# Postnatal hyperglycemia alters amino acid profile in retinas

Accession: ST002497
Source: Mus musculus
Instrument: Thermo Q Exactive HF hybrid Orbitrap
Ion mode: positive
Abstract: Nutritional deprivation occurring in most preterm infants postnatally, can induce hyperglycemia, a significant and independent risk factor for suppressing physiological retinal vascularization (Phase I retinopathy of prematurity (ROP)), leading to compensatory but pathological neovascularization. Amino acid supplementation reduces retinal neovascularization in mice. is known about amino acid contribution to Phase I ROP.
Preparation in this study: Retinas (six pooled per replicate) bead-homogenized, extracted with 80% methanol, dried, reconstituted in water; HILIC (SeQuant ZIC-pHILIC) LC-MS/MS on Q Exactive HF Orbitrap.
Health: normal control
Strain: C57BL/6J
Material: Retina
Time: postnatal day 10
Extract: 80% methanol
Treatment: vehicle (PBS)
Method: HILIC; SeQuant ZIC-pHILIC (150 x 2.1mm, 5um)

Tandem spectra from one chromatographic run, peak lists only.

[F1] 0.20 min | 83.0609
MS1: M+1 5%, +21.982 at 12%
m_z <- c(55.807, 56.050, 74.585, 83.061)
relInt <- c(11, 9, 9, 100)

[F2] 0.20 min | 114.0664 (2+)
m_z <- c(59.244, 65.859, 69.071, 72.045, 81.651, 86.072, 114.067)
relInt <- c(2, 2, 2, 2, 2, 13, 100)

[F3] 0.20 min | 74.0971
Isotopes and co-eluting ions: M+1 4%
m_z <- c(56.050, 57.045, 57.071, 74.097)
relInt <- c(1, 2, 5, 100)

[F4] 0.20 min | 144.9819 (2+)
m_z <- c(56.582, 62.930, 65.378, 69.812, 88.355, 103.956, 121.966, 144.982, 152.312)
relInt <- c(3, 68, 3, 3, 4, 4, 100, 42, 3)

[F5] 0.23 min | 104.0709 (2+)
m_z <- c(57.034, 58.066, 60.081, 69.034, 86.061, 87.045, 104.071, 123.785)
relInt <- c(9, 24, 10, 32, 50, 100, 13, 7)

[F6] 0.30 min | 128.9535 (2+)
m_z <- c(53.215, 62.983, 72.693, 73.264, 111.056, 113.468, 115.403, 128.953)
relInt <- c(4, 27, 5, 5, 7, 5, 6, 100)

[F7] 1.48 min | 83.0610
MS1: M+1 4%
m_z <- c(54.545, 83.061)
relInt <- c(28, 100)

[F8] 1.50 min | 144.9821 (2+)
m_z <- c(62.930, 98.067, 100.485, 103.956, 115.404, 121.966, 133.844, 144.982)
relInt <- c(64, 3, 2, 2, 2, 100, 2, 9)

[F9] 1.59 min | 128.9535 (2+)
m_z <- c(51.903, 56.548, 62.982, 77.302, 92.400, 97.665, 128.954, 143.530)
relInt <- c(6, 5, 24, 6, 5, 6, 100, 6)

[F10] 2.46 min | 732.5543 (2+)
m_z <- c(60.082, 71.074, 86.097, 98.985, 104.107, 125.000, 184.073, 732.554)
relInt <- c(6, 9, 30, 12, 3, 21, 100, 74)

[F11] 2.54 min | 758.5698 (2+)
m_z <- c(60.082, 71.074, 86.097, 98.985, 104.107, 125.000, 184.073, 758.570)
relInt <- c(5, 9, 27, 12, 2, 21, 100, 72)

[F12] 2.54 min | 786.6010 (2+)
m_z <- c(56.050, 60.082, 71.074, 86.097, 98.985, 104.107, 125.000, 184.073, 786.601)
relInt <- c(2, 6, 8, 31, 12, 3, 21, 100, 75)
